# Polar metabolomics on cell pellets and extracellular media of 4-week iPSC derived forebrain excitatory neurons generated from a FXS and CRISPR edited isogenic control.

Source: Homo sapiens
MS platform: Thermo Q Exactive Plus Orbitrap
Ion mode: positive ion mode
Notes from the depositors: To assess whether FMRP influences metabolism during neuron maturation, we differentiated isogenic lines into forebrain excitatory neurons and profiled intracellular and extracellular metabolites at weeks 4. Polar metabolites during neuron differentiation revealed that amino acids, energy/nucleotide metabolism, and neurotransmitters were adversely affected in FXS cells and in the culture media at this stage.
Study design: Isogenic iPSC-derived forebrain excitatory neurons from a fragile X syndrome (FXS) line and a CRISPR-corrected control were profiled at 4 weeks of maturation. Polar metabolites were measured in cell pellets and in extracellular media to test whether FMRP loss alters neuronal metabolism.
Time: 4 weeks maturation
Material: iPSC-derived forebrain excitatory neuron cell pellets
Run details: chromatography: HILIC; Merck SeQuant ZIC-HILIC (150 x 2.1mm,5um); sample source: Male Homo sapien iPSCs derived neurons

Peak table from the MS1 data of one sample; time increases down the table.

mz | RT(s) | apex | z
168.077 | 483 | 1.5e5 | -
75.056 | 483 | 1.5e5 | -
239.139 | 484 | 3.3e5 | -
686.098 | 484 | 3.3e5 | -
278.066 | 484 | 3.1e5 | -
622.208 | 484 | 2.7e5 | -
112.040 | 484 | 1.9e5 | -
293.146 | 484 | 1.8e5 | -
210.072 | 484 | 1.6e5 | -
148.077 | 484 | 1.5e5 | -
315.115 | 484 | 1.5e5 | -
119.086 | 484 | 1.4e5 | -
185.032 | 485 | 6.0e5 | -
152.032 | 485 | 4.9e5 | -
92.017 | 485 | 4.8e5 | -
169.986 | 485 | 4.4e5 | -
131.047 | 485 | 4.4e5 | -
115.070 | 485 | 4.1e5 | -
158.096 | 485 | 3.7e5 | -
228.232 | 485 | 2.2e5 | -
125.108 | 485 | 2.1e5 | -
73.790 | 485 | 2.0e5 | -
138.103 | 485 | 2.0e5 | -
167.049 | 485 | 1.7e5 | -
224.112 | 485 | 1.6e5 | -
112.076 | 485 | 1.4e5 | -
193.144 | 485 | 9.4e4 | -
542.068 | 487 | 2.8e5 | -
158.081 | 487 | 2.7e5 | -
173.092 | 487 | 2.6e5 | -
216.232 | 487 | 1.8e5 | -
189.123 | 487 | 1.8e5 | -
128.082 | 487 | 1.5e5 | -
206.104 | 487 | 1.4e5 | -
198.124 | 487 | 1.4e5 | -
131.082 | 487 | 1.2e5 | -
198.113 | 487 | 1.1e5 | -
128.144 | 487 | 8.6e4 | -
147.090 | 488 | 1.9e5 | -
180.102 | 488 | 1.3e5 | -
199.108 | 488 | 1.2e5 | -
239.149 | 488 | 1.1e5 | -
524.058 | 488 | 9.1e4 | -
155.154 | 488 | 8.0e4 | -
136.062 | 490 | 5.5e5 | -
512.102 | 490 | 2.6e5 | -
368.185 | 490 | 1.9e5 | -
244.165 | 490 | 1.7e5 | -
147.019 | 490 | 1.1e5 | -
220.133 | 490 | 1.1e5 | -
170.118 | 490 | 1.1e5 | -
130.003 | 490 | 1.1e5 | -
406.132 | 490 | 9.6e4 | -
176.092 | 490 | 9.3e4 | -
87.056 | 491 | 4.4e5 | -
85.029 | 491 | 2.7e5 | -
333.063 | 491 | 1.9e5 | -
94.066 | 491 | 1.0e5 | -
163.112 | 491 | 7.6e4 | -
533.157 | 493 | 3.1e5 | -
261.144 | 493 | 2.3e5 | -
127.039 | 493 | 1.7e5 | -
91.030 | 493 | 1.5e5 | -
364.121 | 493 | 1.2e5 | -
715.208 | 493 | 1.2e5 | -
130.123 | 493 | 1.1e5 | -
181.097 | 493 | 8.1e4 | -
120.056 | 493 | 6.7e4 | -
111.056 | 494 | 5.9e5 | -
586.214 | 494 | 2.9e5 | 1
272.172 | 494 | 2.0e5 | -
300.645 | 494 | 1.9e5 | -
201.160 | 494 | 1.5e5 | -
707.221 | 494 | 1.4e5 | -
97.029 | 494 | 1.2e5 | -
511.162 | 494 | 1.2e5 | -
163.060 | 494 | 9.5e4 | -
235.129 | 494 | 8.2e4 | -
126.128 | 494 | 7.8e4 | -
209.033 | 494 | 7.7e4 | -
360.150 | 495 | 7.4e5 | 1
244.098 | 495 | 6.2e5 | -
267.174 | 495 | 4.5e5 | 1
388.181 | 495 | 4.0e5 | -
582.273 | 495 | 2.9e5 | -
116.035 | 495 | 2.2e5 | -
145.050 | 495 | 1.9e5 | -
149.071 | 495 | 1.9e5 | -
284.197 | 495 | 1.6e5 | -
89.108 | 495 | 1.5e5 | -
325.113 | 495 | 1.5e5 | -
237.196 | 495 | 1.4e5 | -
253.085 | 495 | 1.1e5 | -
271.143 | 495 | 7.8e4 | -
157.061 | 495 | 7.7e4 | -
183.078 | 495 | 7.2e4 | -
198.088 | 495 | 5.6e4 | -
190.071 | 497 | 6.1e5 | -
473.120 | 497 | 5.6e5 | 1
519.141 | 497 | 2.5e5 | -
387.087 | 497 | 1.4e5 | -
367.066 | 497 | 1.0e5 | -
495.102 | 497 | 1.0e5 | -
213.123 | 497 | 9.1e4 | -
191.180 | 497 | 5.9e4 | -
111.056 | 498 | 7.2e5 | -
178.123 | 498 | 5.5e5 | -
177.025 | 498 | 3.8e5 | -
112.051 | 498 | 2.2e5 | -
116.144 | 498 | 2.1e5 | -
694.169 | 498 | 1.0e5 | -
160.097 | 498 | 8.7e4 | -
100.040 | 498 | 7.8e4 | -
226.116 | 498 | 7.3e4 | -
192.999 | 498 | 6.5e4 | -
140.126 | 498 | 6.1e4 | -
158.096 | 500 | 3.3e5 | -
600.283 | 500 | 2.2e5 | -
246.181 | 500 | 1.6e5 | -
344.066 | 500 | 1.1e5 | -
339.264 | 500 | 1.0e5 | -
167.093 | 500 | 9.7e4 | -
156.150 | 500 | 7.5e4 | -
286.238 | 500 | 6.2e4 | -
146.118 | 500 | 6.1e4 | -
150.014 | 501 | 1.3e5 | -
82.053 | 501 | 1.2e5 | -
139.050 | 501 | 1.1e5 | -
253.023 | 501 | 8.1e4 | -
393.108 | 501 | 7.9e4 | -
204.134 | 501 | 6.5e4 | -
76.040 | 503 | 4.3e5 | -
155.043 | 503 | 3.5e5 | -
374.037 | 503 | 2.2e5 | -
534.141 | 503 | 2.0e5 | -
260.072 | 503 | 1.7e5 | -
212.053 | 503 | 1.4e5 | -
88.022 | 503 | 1.4e5 | -
207.998 | 503 | 1.2e5 | -
200.041 | 503 | 1.2e5 | -
185.092 | 503 | 9.2e4 | -
153.066 | 503 | 8.6e4 | -
80.050 | 504 | 6.6e5 | -
112.087 | 504 | 5.4e5 | -
346.047 | 504 | 5.1e5 | -
325.179 | 504 | 5.0e5 | -
127.087 | 504 | 4.3e5 | -
352.055 | 504 | 4.1e5 | -
142.123 | 504 | 3.7e5 | -
93.045 | 504 | 3.5e5 | -
361.183 | 504 | 1.9e5 | -
377.185 | 504 | 1.6e5 | -
157.074 | 506 | 7.0e5 | -
317.083 | 506 | 6.3e5 | 1
104.075 | 506 | 6.1e5 | -
315.158 | 506 | 3.8e5 | -
115.088 | 506 | 3.8e5 | -
227.114 | 506 | 2.9e5 | -
339.065 | 506 | 2.4e5 | -
104.079 | 506 | 2.2e5 | -
361.059 | 506 | 2.2e5 | -
111.069 | 506 | 1.9e5 | -
104.076 | 506 | 1.8e5 | -
179.049 | 506 | 1.7e5 | -
104.037 | 506 | 1.6e5 | -
240.181 | 506 | 1.2e5 | -
137.082 | 506 | 1.2e5 | -
140.038 | 506 | 1.0e5 | -
252.083 | 506 | 9.6e4 | -
367.121 | 506 | 9.4e4 | -
548.172 | 507 | 3.2e5 | -
194.085 | 507 | 3.1e5 | -
170.042 | 507 | 3.0e5 | -
333.060 | 507 | 2.2e5 | -
79.042 | 507 | 2.0e5 | -
172.061 | 507 | 1.7e5 | -
266.123 | 507 | 1.5e5 | -
275.072 | 507 | 1.4e5 | -
152.082 | 507 | 1.1e5 | -
339.169 | 508 | 6.6e5 | -
97.076 | 508 | 4.6e5 | -
513.139 | 508 | 4.5e5 | -
260.027 | 508 | 3.1e5 | -
131.034 | 508 | 3.0e5 | -
353.096 | 508 | 2.2e5 | -
245.113 | 508 | 2.2e5 | -
375.090 | 508 | 2.2e5 | -
189.087 | 508 | 2.1e5 | -
155.082 | 508 | 1.7e5 | -
170.093 | 508 | 1.4e5 | -
140.043 | 508 | 1.2e5 | -
85.029 | 510 | 4.1e5 | -
132.054 | 510 | 3.0e5 | -
328.111 | 510 | 2.8e5 | -
117.066 | 510 | 2.1e5 | -
82.066 | 510 | 1.6e5 | -
369.168 | 510 | 1.5e5 | -
166.098 | 510 | 1.3e5 | -
153.077 | 511 | 5.2e5 | -
264.047 | 511 | 3.6e5 | -
